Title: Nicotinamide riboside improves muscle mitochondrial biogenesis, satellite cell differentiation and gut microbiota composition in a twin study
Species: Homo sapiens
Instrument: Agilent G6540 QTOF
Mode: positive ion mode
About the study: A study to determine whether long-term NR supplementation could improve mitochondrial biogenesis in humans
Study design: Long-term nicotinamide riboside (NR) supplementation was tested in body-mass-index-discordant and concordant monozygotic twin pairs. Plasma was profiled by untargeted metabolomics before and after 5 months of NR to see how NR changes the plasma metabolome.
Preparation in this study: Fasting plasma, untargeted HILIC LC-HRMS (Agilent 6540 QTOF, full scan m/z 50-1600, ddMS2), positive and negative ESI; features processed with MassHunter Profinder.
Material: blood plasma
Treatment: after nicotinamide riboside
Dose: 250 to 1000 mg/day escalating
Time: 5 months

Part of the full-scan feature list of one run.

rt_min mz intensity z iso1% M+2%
0.66 848.651 1.6e4 1 52 -
0.66 850.668 1.6e4 1 47 23
0.66 858.599 1.3e4 1 44 -
0.66 860.615 1.3e4 - - -
0.66 846.636 1.2e4 1 53 -
0.66 862.631 9.7e3 1 46 -
0.66 844.621 5.6e3 - - -
0.67 834.603 6.9e5 1 52 -
0.67 794.607 6.1e5 1 50 -
0.67 766.577 4.0e5 1 46 -
0.67 768.591 3.8e5 1 41 16
0.67 792.592 2.7e5 1 46 -
0.67 832.587 2.6e5 1 49 -
0.67 830.570 6.2e4 1 52 -
0.67 130.159 4.2e4 - - -
0.67 765.562 1.6e4 - - -
0.67 828.554 7.7e3 - - -
0.67 170.154 3.5e3 - - -
0.68 806.571 2.4e6 1 49 -
0.68 808.585 1.5e6 1 42 -
0.68 810.602 1.4e6 1 47 28
0.68 1590.149 1.5e5 1 69 85
0.68 804.555 6.6e4 1 47 -
0.68 742.575 4.3e4 1 40 -
0.68 181.073 2.5e4 1 8 -
0.68 1550.154 1.7e4 1 85 80
0.68 1575.161 1.6e4 1 150 -
0.68 1583.187 2.4e3 - - -
0.69 782.571 3.2e6 1 47 -
0.69 784.584 1.9e6 1 42 -
0.69 786.600 1.4e6 1 43 16
0.69 780.555 7.4e5 1 48 -
0.69 1566.146 1.8e5 1 74 87
0.69 1564.133 1.3e5 1 89 -
0.69 426.357 2.0e4 1 28 -
0.69 779.543 1.0e4 - - -
0.69 1527.142 7.2e3 1 120 -
0.69 1524.137 5.1e3 1 73 -
0.69 125.000 4.4e3 - - -
0.69 1557.162 4.2e3 - - -
0.69 428.373 3.4e3 - - -
0.69 740.557 2.2e3 - - -
0.70 758.570 5.9e6 1 45 -
0.70 760.584 2.7e6 1 38 9
0.70 756.555 4.3e5 1 46 -
0.70 1516.134 2.9e5 1 89 104
0.70 1540.132 1.6e5 1 91 -
0.70 1538.115 4.3e4 1 91 -
0.70 754.538 3.1e4 - - -
0.70 184.074 2.9e4 1 5 -
0.70 400.342 1.9e4 1 29 4
0.70 1504.136 8.0e3 1 79 -
0.70 1502.130 6.8e3 - - -
0.70 716.557 2.6e3 1 45 -
0.70 1500.123 2.5e3 - - -
0.71 732.555 4.5e5 1 43 18
0.71 730.539 1.1e5 1 42 -
0.71 185.129 5.7e4 1 10 -
0.71 706.538 4.9e4 1 39 9
0.71 1490.116 3.9e4 1 82 68
0.71 195.123 2.8e4 1 12 -
0.71 704.523 2.5e4 1 41 -
0.71 1488.100 1.3e4 1 80 -
0.71 720.556 9.9e3 1 45 -
0.71 398.326 8.3e3 1 21 -
0.71 1464.099 6.7e3 1 74 -
0.71 123.055 6.3e3 - - -
0.71 212.149 4.4e3 - - -
0.71 126.091 3.8e3 - - -
0.71 396.312 2.4e3 - - -
0.72 370.295 4.1e4 1 27 -
0.72 750.543 3.5e4 1 45 -
0.72 752.556 2.1e4 1 42 -
0.72 372.311 1.7e4 - - -
0.72 678.507 1.2e4 1 47 -
0.72 749.534 1.1e4 - - -
0.72 122.096 7.6e3 - - -
0.72 1508.105 7.1e3 1 86 88
0.72 358.295 5.5e3 - - -
0.72 392.279 4.4e3 - - -
0.72 1535.127 3.4e3 - - -
0.72 100.076 2.4e3 - - -
0.73 724.527 3.9e4 1 40 22
0.73 585.271 2.6e4 1 40 7
0.73 184.170 1.9e4 - - -
0.73 368.280 1.5e4 1 27 -
0.73 151.096 9.2e3 - - -
0.73 722.513 7.6e3 1 53 -
0.73 798.577 6.3e3 1 51 48
0.73 1342.831 5.7e3 1 84 74
0.73 174.149 5.2e3 - - -
0.73 1482.089 4.6e3 1 73 70
0.73 168.123 3.2e3 - - -
0.74 464.386 1.1e4 1 25 -
0.74 356.280 9.5e3 1 21 -
0.74 570.306 4.5e3 - - -
0.74 206.139 4.0e3 - - -
0.74 172.133 2.4e3 - - -
0.74 1550.120 2.4e3 - - -
0.75 344.280 3.0e4 1 21 -
0.75 764.524 2.5e4 1 46 -
0.75 114.091 1.2e4 - - -
0.75 136.112 4.1e3 - - -
0.75 366.265 3.6e3 1 22 -
0.76 342.265 4.4e4 1 23 -
0.76 740.523 1.3e4 1 48 -
0.76 774.573 1.3e4 1 47 91
0.76 700.528 3.2e3 1 36 -
0.76 300.290 2.5e3 - - -
0.77 742.560 6.3e3 - - -
0.77 138.128 5.7e3 - - -
0.77 330.264 4.0e3 - - -
0.77 738.507 3.0e3 1 41 -
0.78 139.050 3.1e3 - - -
0.78 125.107 3.0e3 - - -
0.79 716.524 5.8e3 1 36 -
0.79 340.250 5.3e3 1 16 -
0.81 116.071 2.9e3 - - -
0.82 316.249 9.4e4 1 18 2
0.82 328.249 2.2e4 1 22 -
0.82 124.087 4.2e3 - - -
0.83 153.066 4.8e5 1 7 1
0.83 140.143 1.3e4 1 11 -
0.83 146.081 5.4e3 - - -
0.83 468.389 2.7e3 - - -
0.84 136.039 3.6e4 1 10 -
0.84 338.233 3.0e3 1 22 -
0.85 174.149 5.6e4 1 10 -
0.85 284.170 1.8e4 1 14 -
0.85 267.144 9.7e3 - - -
0.85 183.113 3.8e3 - - -
0.86 314.233 4.6e4 1 20 -
0.86 302.232 1.4e4 1 20 10
0.86 190.144 5.6e3 1 9 -
0.86 198.128 3.2e3 - - -
0.87 310.311 4.2e3 1 25 -
0.87 124.112 4.0e3 - - -
0.87 444.367 2.3e3 - - -
0.89 184.170 8.2e4 1 12 -
0.89 158.154 3.6e3 - - -
0.90 312.217 1.4e4 1 20 -
0.90 160.097 4.1e3 - - -
0.90 442.353 3.3e3 1 33 -
0.90 96.044 2.3e3 - - -
0.91 394.353 4.3e3 - - -
0.92 811.669 4.3e4 1 51 -
0.92 813.682 2.3e4 1 46 13
0.92 156.139 5.4e3 - - -
0.92 922.010 4.4e3 - - -
0.92 300.213 4.4e3 - - -
0.92 805.620 3.3e3 - - -
0.92 371.328 3.0e3 - - -
0.92 512.415 2.5e3 - - -
0.93 809.652 1.1e4 1 52 -
0.93 799.667 4.5e3 1 55 26
0.93 807.634 4.3e3 - - -
0.93 797.651 3.3e3 1 43 -
0.93 416.337 3.1e3 1 25 -
0.93 371.325 2.4e3 - - -
0.94 288.217 7.3e4 1 17 -
0.94 785.653 2.2e4 1 50 30
0.94 783.635 8.3e3 - - -
0.94 414.321 4.0e3 1 25 -
0.94 781.620 2.9e3 - - -
0.94 663.454 2.5e3 - - -
0.95 310.202 4.5e4 1 19 -
0.95 121.051 7.2e3 - - -
0.95 190.144 5.4e3 1 11 34
0.95 276.198 3.3e3 1 23 -
0.96 757.622 1.5e4 - - -
0.96 150.058 1.4e4 1 4 -
0.96 86.060 5.4e3 - - -
0.96 755.606 3.4e3 1 58 -
0.96 172.133 2.2e3 - - -
0.97 103.955 3.3e3 - - -
0.97 202.180 3.1e3 1 16 -
0.97 228.196 3.0e3 1 26 -
0.97 116.107 3.0e3 - - -
0.97 412.305 2.8e3 1 32 -
0.98 666.333 1.8e4 1 35 18
0.98 338.342 1.1e4 1 34 6
0.98 342.184 2.5e3 2 50 -
0.99 729.591 5.9e4 1 43 -
0.99 731.605 2.9e4 1 43 9
0.99 144.982 9.9e3 1 8 47
0.99 274.184 3.8e3 - - -
0.99 241.094 3.7e3 - - -
0.99 199.108 3.0e3 - - -
1.00 727.574 1.0e4 1 50 -
1.00 388.306 8.1e3 1 20 -
1.00 438.379 5.0e3 1 33 -
1.00 116.070 3.5e3 - - -
1.00 715.575 2.9e3 1 51 -
1.01 343.296 1.0e4 1 17 -
1.01 717.590 6.7e3 1 38 12
1.01 386.290 6.4e3 1 27 -
1.01 144.138 2.8e3 - - -
1.02 703.577 3.1e5 1 41 9
1.02 725.557 4.7e3 1 43 -
1.02 741.531 2.8e3 1 35 20
1.04 701.560 1.2e5 1 42 -
1.04 121.072 6.5e3 - - -
1.05 286.202 1.4e5 1 15 2
1.05 61.040 3.5e4 1 1 -
1.06 184.074 4.2e3 1 15 -
1.06 180.066 2.6e3 - - -
1.07 418.208 2.5e3 1 16 -
1.08 689.560 2.0e4 1 50 12
1.09 675.545 8.9e4 1 38 9
1.09 673.528 1.7e4 1 42 -
1.11 360.275 6.3e3 1 23 -
1.11 661.528 2.4e3 1 51 -
1.11 350.327 2.2e3 1 28 -
1.12 220.119 7.2e3 1 11 -
1.12 142.123 5.0e3 - - -
1.13 647.513 8.9e3 1 39 9
1.14 120.065 5.3e3 - - -
1.14 358.259 2.4e3 - - -
1.15 139.050 5.5e3 - - -
1.15 284.186 3.0e3 1 26 -
1.16 508.376 4.4e3 1 29 -
1.17 260.186 2.7e4 1 14 -
1.17 192.160 1.9e4 1 12 -
1.18 550.386 2.3e3 1 28 -
1.19 568.340 1.6e4 1 34 -
1.19 506.361 5.1e3 1 29 -
1.19 619.481 2.3e3 - - -
1.20 570.354 5.7e3 1 38 -
1.21 544.340 6.8e4 1 26 -
1.21 494.361 2.5e3 1 39 -
1.22 524.372 1.7e5 1 26 5
1.22 547.359 9.4e3 - - -
1.22 570.457 2.5e3 - - -
1.23 284.295 3.2e3 - - -
1.23 1067.704 2.9e3 1 49 -
1.24 522.357 3.0e5 1 26 -
1.24 480.346 5.7e4 1 25 5
1.24 1045.719 6.1e3 1 51 -
1.24 227.174 2.2e3 - - -
1.24 1001.693 2.2e3 1 56 -
1.25 542.324 1.5e4 1 34 -
1.25 1044.705 3.1e3 - - -
1.25 103.955 2.9e3 - - -
1.26 592.470 5.2e3 1 30 -
1.27 510.355 1.0e4 1 26 6
1.27 144.982 8.4e3 - - -
1.27 1041.687 6.8e3 1 58 -
1.27 118.122 4.2e3 - - -
1.27 151.096 2.2e3 - - -
1.28 520.341 3.9e5 1 26 -
1.29 1015.675 3.3e4 1 54 28
1.29 552.402 4.8e3 1 32 11
1.29 146.980 3.8e3 - - -
1.29 508.341 3.1e3 1 32 -
1.30 496.341 1.1e6 1 26 4
1.30 991.675 6.9e4 1 53 16
1.30 332.244 1.6e4 1 23 -
1.30 572.370 1.2e4 1 25 10
1.30 478.328 3.9e3 1 22 -
1.30 1013.657 3.6e3 1 48 -
1.30 534.296 3.2e3 1 33 -
1.31 550.387 1.8e4 1 32 -
1.31 518.324 1.7e4 1 33 -
1.31 1063.673 1.4e4 1 57 -
1.31 564.438 2.5e3 - - -
1.32 568.341 1.4e5 1 33 -
1.32 1039.674 1.6e4 1 57 -
1.32 538.388 3.9e3 1 30 -
1.32 989.659 3.2e3 1 59 -
1.33 570.355 4.2e4 1 30 -
1.33 494.325 3.9e4 1 28 -
1.33 1019.705 9.5e3 1 54 19
1.33 1087.674 6.8e3 1 61 -
1.33 1111.675 3.9e3 1 62 -
1.33 566.323 3.7e3 1 29 -
1.33 536.372 3.4e3 1 33 -
1.33 1113.688 3.3e3 1 47 33
1.33 272.186 3.3e3 - - -
1.34 544.342 4.0e5 1 29 -
1.34 1089.688 5.4e3 1 57 -
1.34 1091.704 4.8e3 1 66 -
1.34 158.104 4.4e3 - - -
1.35 546.356 1.4e5 1 27 12
1.35 289.047 1.4e4 1 11 -
1.35 482.325 5.5e3 1 26 -
1.36 114.066 2.4e6 1 4 -
1.36 227.126 1.2e6 1 9 1
1.36 524.372 8.0e5 1 27 5
1.36 1067.705 2.1e4 1 57 -
1.36 86.071 1.0e4 1 8 -
1.36 59.060 3.9e3 - - -
1.36 172.119 2.3e3 - - -
1.38 1045.720 6.1e4 1 47 -
1.38 1065.689 1.6e4 1 55 -
1.38 291.046 6.2e3 - - -
1.38 158.154 3.6e3 1 15 -
1.38 1567.066 2.3e3 1 56 70
1.39 522.357 1.8e6 1 26 -
1.39 542.325 9.5e4 1 28 -
1.39 1043.705 9.4e4 1 54 -
1.39 246.171 3.2e4 1 14 2
1.39 504.345 3.3e3 1 31 -
1.39 560.311 2.6e3 - - -
1.40 1063.673 1.2e4 1 57 -
1.40 1031.705 6.0e3 1 54 37
1.41 1041.689 1.2e5 1 49 -
1.41 510.357 7.6e4 1 25 5
1.41 468.309 1.7e4 1 24 6
1.41 280.155 1.5e4 1 17 -
1.41 1029.689 8.8e3 1 52 -
1.41 1061.657 7.3e3 1 50 -
1.41 585.271 2.8e3 1 29 -
1.42 520.340 2.7e6 1 27 -
1.42 1039.674 1.6e5 1 54 -
1.42 509.344 5.5e3 - - -
1.42 502.329 2.9e3 1 42 -
1.42 558.295 2.7e3 1 28 -
1.44 1037.655 7.4e3 1 55 -
1.44 1005.691 6.9e3 1 44 15
1.44 1535.001 3.4e3 1 87 70
1.44 1027.686 2.8e3 - - -
1.45 1015.673 4.0e5 1 57 29
1.45 1511.001 6.7e3 1 89 46
1.46 496.340 6.3e6 1 26 4
1.46 991.674 8.3e5 1 53 16
1.46 508.372 2.5e4 1 27 -
1.46 184.074 2.2e4 1 6 -
1.46 478.329 1.1e4 1 26 -
1.46 1487.002 1.1e4 1 80 35
1.46 1003.696 5.7e3 1 62 -
1.46 125.000 5.2e3 - - -
1.46 258.111 2.5e3 - - -
1.47 142.086 5.6e3 - - -
1.47 166.063 2.9e3 - - -
1.48 518.324 8.9e4 1 27 -
1.48 1013.656 2.5e4 1 53 -
1.48 534.295 6.2e3 1 28 13
1.49 989.659 6.2e4 1 51 -
1.50 494.326 3.9e5 1 26 -
1.50 977.663 7.7e3 1 56 19
1.50 987.644 5.5e3 1 53 -
1.50 516.308 4.9e3 1 25 -
1.50 1011.641 2.5e3 1 58 -
1.51 482.326 9.5e4 1 23 4
1.51 202.180 1.1e4 1 12 -
1.53 482.359 8.0e4 1 24 4
1.53 319.165 3.6e3 - - -
1.53 492.309 2.8e3 1 25 -
1.53 266.140 2.4e3 - - -
1.54 137.046 5.5e4 1 8 1
1.54 250.106 4.3e3 - - -
1.54 286.104 3.2e3 1 19 -
1.54 154.061 2.3e3 - - -
1.56 963.643 3.0e3 1 63 29
1.57 468.310 1.6e5 1 23 4
1.57 247.144 6.9e3 1 18 -
1.57 338.342 5.9e3 - - -
1.58 490.291 3.6e3 1 34 -
1.59 244.155 6.0e3 1 11 -
1.64 151.144 3.7e4 1 7 -
1.64 76.076 2.9e4 1 4 -
1.64 166.073 1.2e4 1 9 -
1.64 257.150 2.3e3 - - -
1.65 258.109 4.1e3 - - -
1.65 112.050 3.6e3 - - -
1.68 304.212 2.5e4 1 17 3
1.70 143.118 3.6e3 1 18 -
1.70 663.454 2.2e3 - - -
1.72 232.155 8.4e4 1 11 2
1.72 181.053 5.2e3 - - -
1.72 245.150 3.3e3 - - -
1.73 526.293 4.7e3 1 31 14
1.75 502.292 4.6e3 1 29 -
1.78 177.102 5.6e4 1 12 2
1.78 160.076 5.5e4 1 12 -
1.79 512.335 2.5e3 1 30 -
1.79 129.102 2.5e3 - - -
1.80 438.298 3.8e3 1 22 -
1.82 480.309 2.5e3 1 34 -
1.84 134.117 4.5e3 - - -
1.84 226.083 2.3e3 1 20 -
1.86 312.132 3.4e3 1 22 -
1.87 478.293 6.1e3 1 32 -
1.89 271.093 7.6e3 1 15 -
1.90 199.083 2.8e3 - - -
1.90 228.196 2.7e3 - - -
1.90 243.134 2.6e3 - - -
1.91 454.293 2.4e3 - - -
1.93 240.102 3.0e3 - - -
1.97 526.293 2.7e4 1 27 -
1.98 548.275 6.3e3 1 34 -
2.00 528.306 3.8e3 1 28 -
2.00 496.421 2.2e3 - - -
2.02 502.293 3.2e4 1 33 -
2.02 524.275 7.7e3 1 30 -
2.02 352.165 2.7e3 1 29 -
2.04 512.335 1.7e4 1 32 6
2.06 482.324 9.1e3 1 26 6
2.06 504.306 6.3e3 1 27 -
2.09 480.308 1.7e4 1 23 -
